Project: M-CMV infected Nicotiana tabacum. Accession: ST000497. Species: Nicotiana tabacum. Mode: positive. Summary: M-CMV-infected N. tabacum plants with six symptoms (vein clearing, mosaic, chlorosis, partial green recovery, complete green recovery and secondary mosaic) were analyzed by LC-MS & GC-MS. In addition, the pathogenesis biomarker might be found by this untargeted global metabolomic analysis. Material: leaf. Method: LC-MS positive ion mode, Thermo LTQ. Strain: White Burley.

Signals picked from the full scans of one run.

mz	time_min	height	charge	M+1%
356.2	3.59	1.5e4	-	-
389.5	3.59	1.5e4	-	-
354.3	3.59	1.5e4	-	-
297.6	3.59	1.5e4	-	-
818.4	3.59	1.4e4	-	-
407.3	3.59	1.4e4	-	-
452.0	3.59	1.3e4	-	-
769.1	3.59	1.3e4	-	-
510.3	3.59	1.2e4	-	-
811.7	3.59	1.2e4	-	-
277.2	3.59	1.2e4	-	-
268.2	3.59	1.1e4	-	-
471.7	3.59	1.1e4	-	-
608.5	3.59	1.1e4	-	-
618.4	3.59	1.1e4	1	60
420.4	3.59	1.1e4	-	-
441.6	3.59	1.1e4	-	-
580.2	3.60	4.1e4	-	-
467.5	3.60	3.6e4	-	-
315.2	3.60	3.4e4	-	-
579.3	3.60	3.3e4	-	-
137.1	3.60	3.2e4	-	-
228.1	3.60	3.1e4	-	-
597.2	3.60	2.9e4	-	-
338.3	3.60	2.8e4	-	-
612.7	3.60	2.6e4	-	-
336.2	3.60	2.1e4	-	-
430.4	3.60	2.0e4	-	-
519.2	3.60	1.9e4	-	-
316.2	3.60	1.9e4	-	-
601.4	3.60	1.8e4	-	-
357.4	3.60	1.8e4	-	-
269.2	3.60	1.7e4	-	-
358.4	3.60	1.7e4	-	-
254.2	3.60	1.5e4	-	-
312.5	3.60	1.5e4	-	-
367.1	3.60	1.4e4	-	-
623.3	3.60	1.4e4	1	40
458.9	3.60	1.4e4	-	-
651.2	3.60	1.4e4	-	-
705.2	3.60	1.3e4	-	-
314.1	3.60	1.3e4	-	-
477.4	3.60	1.3e4	-	-
515.4	3.60	1.1e4	-	-
474.4	3.60	1.1e4	-	-
806.4	3.60	1.1e4	-	-
427.3	3.60	1.0e4	-	-
318.1	3.60	1.0e4	-	-
686.9	3.60	1.0e4	-	-
573.3	3.60	9.9e3	-	-
622.2	3.60	9.7e3	-	-
448.4	3.61	5.0e4	-	-
416.2	3.61	4.9e4	-	-
594.2	3.61	4.7e4	-	-
233.2	3.61	4.6e4	-	-
413.3	3.61	4.5e4	-	-
381.6	3.61	4.3e4	-	-
165.2	3.61	3.9e4	-	-
331.4	3.61	3.7e4	-	-
414.5	3.61	2.7e4	-	-
593.0	3.61	2.6e4	-	-
330.3	3.61	2.3e4	-	-
297.1	3.61	1.9e4	-	-
360.2	3.61	1.9e4	-	-
332.3	3.61	1.9e4	-	-
399.3	3.61	1.7e4	1	37
333.2	3.61	1.4e4	-	-
838.9	3.61	1.3e4	-	-
453.2	3.61	1.3e4	-	-
445.2	3.61	4.9e4	-	-
232.4	3.61	2.7e4	-	-
405.1	3.61	2.7e4	-	-
353.2	3.61	1.4e4	-	-
437.4	3.61	1.4e4	-	-
461.8	3.61	1.4e4	-	-
341.3	3.61	1.3e4	-	-
261.3	3.61	1.2e4	-	-
716.4	3.61	9.8e3	-	-
82.8	3.62	2.6e4	-	-
329.2	3.62	2.1e4	-	-
140.1	3.62	2.0e4	-	-
616.2	3.62	1.8e4	-	-
340.3	3.62	1.7e4	-	-
520.3	3.62	1.6e4	-	-
472.3	3.62	1.4e4	-	-
538.2	3.62	1.4e4	-	-
175.3	3.62	1.3e4	-	-
592.2	3.62	1.2e4	-	-
311.3	3.62	9.7e3	-	-
599.4	3.62	9.5e3	-	-
841.5	3.62	1.0e4	-	-
357.4	3.63	3.5e4	-	-
174.2	3.63	2.3e4	-	-
380.2	3.63	1.7e4	-	-
86.3	3.63	1.5e4	-	-
285.3	3.63	1.2e4	-	-
385.4	3.63	1.1e4	-	-
164.1	3.64	4.6e4	-	-
124.0	3.64	3.5e4	-	-
722.5	3.64	3.1e4	-	-
